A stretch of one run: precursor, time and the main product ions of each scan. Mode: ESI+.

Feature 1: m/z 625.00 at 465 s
strong (>30%): 329.1362
medium (5-30%): 84.9598 91.0544 98.9618 105.0339 128.0620 141.0699 169.1017 201.0469 219.1740 262.1599 266.1902 268.2062 277.1759 279.0935 280.2054 282.2220 284.2373 286.2526 288.2699 298.2525 300.2686 301.0760 301.2713 302.3028 312.2680 314.2841 330.1392 333.2037 335.2182 397.1835 399.1981
weak (<5%): 77.0393 129.0692 143.0845 313.1413

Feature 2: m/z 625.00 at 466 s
strong (>30%): 84.9599 201.0468 279.0939 300.2689 302.3044 329.1366
medium (5-30%): 91.0542 98.9624 100.0765 105.0337 128.0619 219.1744 236.2010 262.1606 266.1914 268.2065 277.1765 280.2060 282.2220 284.2366 286.2533 288.2683 298.2528 301.0757 301.2732 303.3087 312.2688 313.1440 314.2859 330.1397 333.2044 335.2197 357.2032 397.1855 399.1985 623.3343

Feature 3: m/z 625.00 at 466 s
strong (>30%): 84.9603 201.0473 279.0936 300.2689 302.3042 312.2687 329.1352
medium (5-30%): 91.0545 97.9686 98.9617 100.0768 105.0344 128.0626 219.1749 262.1594 266.1903 268.2065 277.1763 280.2057 282.2220 284.2374 284.2948 286.2527 288.2690 294.2218 298.2525 301.0755 301.2735 303.3074 313.1427 314.2847 333.2048 335.2180 357.2034 397.1846 399.1987

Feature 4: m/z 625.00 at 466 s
strong (>30%): 84.9601 300.2693 302.3046
medium (5-30%): 91.0551 97.9699 98.9626 105.0702 201.0469 219.1749 262.1592 263.1626 266.1904 268.2065 272.2378 277.1766 279.0941 280.2070 282.2216 284.2379 284.2953 286.2535 288.2679 298.2542 301.0769 301.2716 303.3092 312.2688 313.1421 314.2839 329.1362 333.2039 335.2194 357.2040 392.2627 397.1833 399.1991

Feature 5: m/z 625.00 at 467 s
strong (>30%): 84.9601 201.0481 279.0955 300.2696 302.3059
medium (5-30%): 58.0654 67.0549 77.0389 81.0708 91.0552 95.0862 97.9697 98.9621 100.0766 219.1771 262.1598 266.1915 268.2071 280.2068 282.2225 284.2381 286.2548 288.2696 298.2540 301.0759 303.3094 312.2701 313.1437 314.2861 329.1374 333.2039 335.2204 357.2056 392.2649 397.1858 399.2000

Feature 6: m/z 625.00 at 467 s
strong (>30%): 84.9600 201.0470 279.0935 300.2691 302.3039 312.2678 329.1360 392.2633
medium (5-30%): 91.0543 98.9622 248.1429 250.1590 262.1589 266.1896 268.2069 272.2377 280.2065 282.2214 284.2377 286.2531 288.2691 294.2214 298.2536 301.0755 301.2723 303.3089 313.1411 314.2842 317.1354 333.2035 335.2190 357.2032 393.2660 397.1839 399.1992 467.2263

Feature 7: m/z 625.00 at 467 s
strong (>30%): 84.9599 201.0466 279.0939 288.2695 298.2536 300.2692 302.3035 312.2694 313.1413 329.1364 333.2036 335.2188 392.2630 397.1844
medium (5-30%): 91.0544 95.0860 98.9621 100.0767 236.2032 248.1439 250.1596 262.1586 266.1895 268.2066 280.2066 282.2215 284.2368 286.2532 296.2377 301.0756 301.2728 314.2848 317.1348 357.2040 393.2670 399.1990

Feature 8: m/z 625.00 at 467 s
strong (>30%): 84.9602 201.0468 279.0941 300.2693 329.1366 392.2640
medium (5-30%): 91.0544 105.0343 128.0625 155.0859 236.2017 248.1440 250.1591 258.2799 262.1594 266.1916 268.2064 280.2066 282.2216 284.2374 286.2543 288.2693 294.2220 298.2543 301.0772 302.3034 312.2690 313.1425 314.2837 330.1407 333.2026 335.2195 393.2644 397.1833 409.1853 467.2289

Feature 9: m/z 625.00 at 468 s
strong (>30%): 329.1366
medium (5-30%): 84.9602 91.0545 98.9619 105.0339 129.0699 153.0704 155.0860 201.0471 236.2022 248.1442 250.1599 258.2794 262.1601 266.1915 268.2064 279.0944 280.2065 282.2213 284.2365 286.2532 288.2701 298.2541 300.2691 301.0767 302.3057 312.2690 313.1422 314.2854 330.1405 333.2050 335.2208 392.2635 397.1862 409.1852 423.2001

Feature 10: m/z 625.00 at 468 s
strong (>30%): 329.1365
medium (5-30%): 84.9601 105.0339 129.0697 153.0700 155.0860 201.0467 248.1436 258.2794 279.0942 288.2693 300.2692 312.2693 330.1397 335.2206 392.2633
weak (<5%): 77.0394 91.0547 115.0545 128.0616 157.1009 236.2021 250.1591 262.1604 266.1908 268.2061 280.2064 284.2379 286.2537 298.2523 301.0752 302.2868 314.2850 333.2029 409.1865 423.1984

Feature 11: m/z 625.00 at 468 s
strong (>30%): 329.1362
medium (5-30%): 84.9605 105.0339 129.0701 153.0703 155.0852 201.0466 279.0943 300.2685 312.2691 330.1401
weak (<5%): 77.0387 91.0542 115.0547 128.0620 157.1009 183.0806 248.1433 250.1586 258.2802 268.2060 288.2691 298.2522 333.2043 335.2201 392.2647 423.2001

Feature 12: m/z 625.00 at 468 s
strong (>30%): 329.1364
medium (5-30%): 84.9601 105.0336 129.0699 155.0853 201.0465 279.0937 300.2686 312.2694 330.1401
weak (<5%): 77.0391 91.0550 115.0541 128.0622 153.0695 157.1012 183.0810 250.1601

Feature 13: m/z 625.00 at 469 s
strong (>30%): 329.1365
medium (5-30%): 84.9600 105.0342 129.0702 155.0858 201.0467 279.0935 300.2689 312.2692 330.1403
weak (<5%): 77.0391 115.0541 128.0621 153.0702 157.1015 183.0811 250.1606 288.2686 335.2195

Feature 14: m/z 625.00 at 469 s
strong (>30%): 329.1361
medium (5-30%): 84.9599 105.0338 129.0701 155.0855 201.0471 279.0937 289.1151 295.1324 300.2690 312.2699 330.1398
weak (<5%): 77.0391 91.0548 115.0544 128.0624 153.0695 157.1010 183.0807 201.0916 250.1590 268.2058 288.2695 298.2531 302.2865 314.2845 333.2043 335.2193

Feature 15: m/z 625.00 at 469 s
strong (>30%): 329.1360
medium (5-30%): 84.9600 105.0339 128.0619 129.0699 153.0696 155.0854 201.0468 279.0935 289.1149 295.1317 300.2686 302.2849 312.2686 314.2845 330.1399 333.2037 335.2191 567.2745
weak (<5%): 77.0386 91.0542 115.0542 157.1011 183.0803 236.2008 250.1595 266.1906 268.2063 268.2648 273.1384 280.2063 284.2371 288.2686 294.2224 298.2538 467.2260

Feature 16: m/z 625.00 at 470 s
strong (>30%): 289.1146 295.1320 329.1364
medium (5-30%): 77.0394 84.9600 91.0551 105.0337 115.0544 128.0619 129.0691 155.0861 201.0471 236.2025 250.1597 266.1899 273.1371 279.0934 280.2054 284.2366 286.2536 288.2689 290.1188 298.2531 300.2687 301.0763 302.2846 305.0863 312.2692 314.2839 330.1401 333.2039 335.2196 343.1881 467.2261 561.2563 567.2739

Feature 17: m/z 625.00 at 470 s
strong (>30%): 289.1150 295.1316 329.1361 567.2733
medium (5-30%): 84.9601 91.0542 100.0761 105.0340 128.0615 129.0693 155.0860 201.0468 236.2020 242.1560 250.1585 266.1884 268.2065 273.1381 279.0935 280.2068 288.2696 290.1179 294.2215 296.1362 298.2524 300.2685 302.2861 305.0881 312.2687 314.2836 330.1396 333.2033 335.2183 343.1879 561.2574 568.2755

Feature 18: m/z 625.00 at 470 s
strong (>30%): 289.1153 295.1319 567.2738
medium (5-30%): 84.9603 91.0546 201.0469 236.2018 242.1551 250.1604 266.1899 268.2061 273.1384 279.0938 280.2069 284.2364 286.2531 288.2698 290.1188 291.1151 296.1341 298.2530 300.2690 302.2860 305.0884 307.0873 312.2696 314.2848 329.1363 330.1414 333.2038 335.2197 343.1871 467.2257 561.2578 568.2778 569.2773

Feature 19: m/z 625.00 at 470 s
strong (>30%): 289.1149 295.1319 567.2745
medium (5-30%): 84.9601 91.0550 95.0857 201.0466 236.2008 242.1544 250.1604 266.1908 268.2060 273.1365 279.0931 280.2083 282.2222 284.2370 286.2531 288.2693 290.1180 294.2221 296.1367 298.2534 300.2688 302.2851 305.0875 307.0881 312.2688 314.2852 329.1363 333.2034 335.2193 343.1875 467.2255 561.2578 568.2781

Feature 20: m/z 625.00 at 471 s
strong (>30%): 289.1150 295.1320 567.2740
medium (5-30%): 84.9602 91.0542 100.0760 201.0468 236.2015 242.1563 250.1602 266.1901 268.2066 273.1377 279.0938 280.2071 282.2210 284.2390 286.2533 288.2693 290.1184 296.1358 298.2533 300.2683 302.2851 305.0883 307.0888 312.2694 314.2849 329.1371 330.1401 333.2043 335.2190 343.1889 561.2586 568.2775 569.2702

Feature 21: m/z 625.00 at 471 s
strong (>30%): 289.1151 295.1321 329.1365 567.2739
medium (5-30%): 84.9600 91.0548 98.9617 201.0470 236.2012 242.1546 250.1591 266.1898 268.2061 273.1369 279.0938 280.2057 282.2225 284.2373 286.2527 288.2693 290.1179 291.1130 296.1364 298.2541 300.2690 302.2841 305.0877 307.0876 312.2683 314.2846 330.1407 333.2050 335.2205 467.2238 561.2567 568.2771

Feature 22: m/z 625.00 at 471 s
strong (>30%): 289.1151 295.1321 329.1361 567.2743
medium (5-30%): 77.0392 84.9596 91.0545 129.0695 155.0857 159.0439 201.0468 236.2007 250.1600 266.1911 268.2063 273.1377 279.0941 282.2226 284.2376 288.2696 290.1186 294.2221 296.1360 298.2537 300.2689 301.0745 302.2850 305.0876 312.2689 314.2844 330.1403 333.2030 335.2187 467.2253 561.2574 568.2770

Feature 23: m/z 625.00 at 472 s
strong (>30%): 289.1154 295.1324 329.1367 567.2740
medium (5-30%): 77.0394 84.9598 91.0544 95.0501 105.0343 115.0548 128.0624 129.0704 153.0699 155.0858 159.0443 201.0470 236.2008 266.1904 268.2069 273.1378 279.0947 284.2379 288.2697 290.1188 294.2199 298.2533 300.2697 302.2853 305.0873 312.2689 314.2845 330.1403 333.2046 335.2202 467.2284 561.2585

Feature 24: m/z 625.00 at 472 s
strong (>30%): 289.1154 295.1316 329.1365
medium (5-30%): 77.0390 84.9603 91.0546 95.0496 105.0340 115.0547 121.0288 128.0625 129.0697 131.0494 153.0701 155.0860 159.0440 201.0470 266.1916 268.2061 273.1375 279.0930 284.2383 290.1180 294.2185 298.2533 300.2685 302.2851 312.2691 314.2847 330.1404 333.2045 335.2190 561.2570 567.2744
weak (<5%): 288.2699 305.0877

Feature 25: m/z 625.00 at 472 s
strong (>30%): 289.1149 329.1364
medium (5-30%): 77.0392 84.9599 95.0498 105.0339 115.0544 121.0285 128.0621 129.0700 131.0496 153.0691 155.0860 159.0441 201.0467 273.1380 279.0932 294.2169 295.1319 300.2688 302.2847 312.2688 314.2845 330.1396 333.2034 335.2184 567.2739
weak (<5%): 91.0547 127.0553 152.0624 154.0766 284.2362 288.2692 290.1191 298.2533 301.0766

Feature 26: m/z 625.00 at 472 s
strong (>30%): 329.1367
medium (5-30%): 77.0388 84.9605 91.0547 95.0497 105.0340 115.0547 121.0293 128.0623 129.0696 131.0496 153.0699 155.0859 159.0448 201.0472 279.0942 289.1155 294.2164 295.1320 300.2693 302.2855 312.2690 314.2844 330.1403 333.2057 335.2201 567.2755
weak (<5%): 127.0546 157.1015 200.2020 262.1609 266.1906 268.2061 273.1366 284.2366 298.2543

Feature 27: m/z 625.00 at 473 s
strong (>30%): 294.2166 329.1370
medium (5-30%): 77.0389 84.9600 95.0497 105.0339 115.0547 121.0292 128.0627 129.0701 153.0695 155.0859 159.0444 200.2019 201.0470 236.2027 268.2076 273.1385 279.0939 289.1155 295.1322 295.2182 298.2538 300.2703 302.2852 312.2695 314.2849 330.1402 335.2202 567.2752
weak (<5%): 91.0544 127.0545 131.0495 157.1017 262.1599 288.2698

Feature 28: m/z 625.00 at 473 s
strong (>30%): 289.1157 294.2166 329.1367
medium (5-30%): 77.0389 84.9600 91.0545 95.0497 105.0343 115.0543 121.0290 128.0618 129.0703 131.0492 153.0699 155.0857 159.0450 200.2015 201.0468 262.1593 268.2058 273.1397 279.0936 286.2542 288.2695 295.1325 295.2191 298.2523 300.2697 302.2857 312.2684 314.2845 330.1407 333.2047 335.2198 467.2264 567.2760

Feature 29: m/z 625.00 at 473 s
strong (>30%): 84.9603 289.1152 294.2161 329.1361
medium (5-30%): 77.0394 95.0495 95.0865 105.0341 121.0288 128.0614 129.0701 153.0700 155.0856 159.0446 200.2012 201.0467 236.2011 262.1600 266.1915 268.2056 279.0937 288.2686 295.1319 295.2204 298.2532 300.2692 301.0756 302.2849 312.2689 314.2845 330.1408 333.2045 335.2196 409.1843 467.2260 567.2743

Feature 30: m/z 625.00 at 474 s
strong (>30%): 84.9599 201.0471 279.0944 289.1157 294.2168 295.1325 300.2697 329.1364 409.1835
medium (5-30%): 91.0548 98.9628 100.0764 128.0621 155.0855 159.0446 200.2017 236.1426 236.2019 262.1602 266.1904 268.2069 277.1699 280.2062 286.2524 288.2687 295.2194 298.2528 301.0765 302.2862 312.2690 314.2846 330.1401 333.2037 335.2200 467.2247 563.3790

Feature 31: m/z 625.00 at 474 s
strong (>30%): 84.9598 201.0472 279.0939 289.1158 294.2165 295.1328 300.2690 312.2693 314.2845 329.1364 409.1834
medium (5-30%): 91.0549 98.9623 200.2004 236.1435 236.2009 242.1551 262.1590 266.1911 268.2062 273.1378 280.0987 280.2064 282.2224 284.2373 286.2531 288.2693 295.2209 298.2534 301.0767 302.2850 333.2054 335.2201 410.1886 467.2251 563.3766

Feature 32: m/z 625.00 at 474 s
strong (>30%): 84.9602 201.0467 279.0944 289.1151 294.2176 300.2695 409.1832
medium (5-30%): 91.0548 95.0864 98.9624 100.0767 105.0706 221.1188 236.1444 236.2016 242.1558 262.1598 268.2073 280.2076 282.2234 284.2384 286.2534 288.2690 295.1335 298.2541 301.0749 302.2857 312.2692 314.2842 329.1363 333.2041 335.2212 410.1884 467.2261 543.2808 563.3765

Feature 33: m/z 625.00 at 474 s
strong (>30%): 84.9599 300.2691 409.1834
medium (5-30%): 91.0545 95.0860 98.9614 100.0765 201.0471 221.1191 236.1444 236.2010 242.1553 266.1908 268.2077 270.2225 279.0940 280.2054 282.2215 284.2372 288.2694 289.1144 294.2178 295.1320 296.2375 298.2524 301.0755 302.2852 312.2687 314.2836 329.1365 333.2050 335.2205 410.1870 467.2267 543.2788 563.3752

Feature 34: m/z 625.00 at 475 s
strong (>30%): 84.9601 201.0473 279.0942 300.2691 409.1839
medium (5-30%): 91.0544 97.9695 98.9620 100.0769 105.0700 221.1194 236.1432 236.2015 238.1523 242.1539 268.2077 270.2220 280.2080 282.2212 284.2385 286.2533 288.2690 289.1152 294.2193 295.1337 298.2546 301.0757 302.2841 312.2696 314.2847 333.2039 335.2205 410.1885 467.2264 543.2763 563.3773

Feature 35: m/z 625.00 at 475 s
strong (>30%): 84.9599 201.0465 236.1434 279.0937 300.2697 409.1832 563.3770
medium (5-30%): 95.0859 98.9627 100.0761 221.1199 236.2006 238.1504 242.1547 268.2058 270.2229 280.2055 282.2214 284.2365 286.2547 288.2697 289.1167 294.2193 295.1321 298.2530 301.0760 302.2855 312.2692 314.2845 333.2049 335.2196 410.1867 453.1864 467.2228 489.3050 543.2784

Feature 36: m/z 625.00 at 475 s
strong (>30%): 84.9604 201.0470 236.1429 236.2020 279.0939 300.2699 312.2702 314.2841 409.1839 563.3771
medium (5-30%): 91.0546 95.0863 98.9629 100.0757 221.1190 242.1559 268.2060 270.2226 280.2059 282.2225 284.2370 286.2534 288.2686 289.1159 294.2211 295.1320 298.2525 301.0766 302.2843 329.1358 333.2049 335.2184 410.1860 453.1902 467.2262 489.3076

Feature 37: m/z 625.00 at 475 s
strong (>30%): 84.9601 201.0468 236.1437 236.2019 242.1541 279.0934 289.1149 300.2692 302.2865 312.2692 314.2844 335.2181 409.1852 489.3039 563.3763
medium (5-30%): 91.0546 95.0862 98.9616 100.0769 186.1862 221.1190 268.2053 280.2036 282.2224 284.2386 286.2535 288.2691 294.2224 295.1324 298.2529 301.0748 329.1364 333.2043 410.1876 564.3799 565.2925

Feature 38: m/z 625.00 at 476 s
strong (>30%): 84.9602 186.1865 200.1081 201.0472 236.1450 236.2015 242.1548 279.0942 289.1150 294.2214 298.2543 300.2695 301.0768 302.2856 312.2689 314.2856 329.1385 333.2048 409.1841 489.3053 563.3781
medium (5-30%): 91.0542 95.0858 98.9618 100.0765 221.1178 264.1745 280.2049 282.2224 284.2376 286.2534 288.2697 295.1340 335.2195 564.3804 565.2892

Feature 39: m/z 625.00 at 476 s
strong (>30%): 84.9599 200.1075 201.0470 236.2013 242.1543 279.0933 300.2689 302.2851 314.2849 409.1830 489.3037 563.3765
medium (5-30%): 91.0545 95.0853 98.9616 100.0753 186.1861 221.1194 236.1442 243.1580 280.2062 282.2229 284.2364 286.2535 288.2683 289.1154 294.2215 295.1308 296.2379 298.2539 301.0768 312.2692 329.1361 333.2033 335.2181 564.3802

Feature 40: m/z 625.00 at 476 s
strong (>30%): 84.9599 200.1074 201.0468 242.1547 279.0936 314.2842 409.1842 563.3766
medium (5-30%): 91.0545 95.0862 98.9618 186.1859 212.1074 236.1442 236.2017 243.1582 268.2064 280.2063 282.2238 284.2377 288.2690 289.1151 294.2212 295.1319 298.2547 300.2690 301.0761 302.2851 312.2692 329.1375 333.2056 335.2197 410.1880 489.3051 564.3802 565.2897

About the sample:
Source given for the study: cover crops
Material: root exudate
Setting: hydroponic
Method: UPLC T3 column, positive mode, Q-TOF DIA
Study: CoverCrop RootExudates LCMS/MS DIA
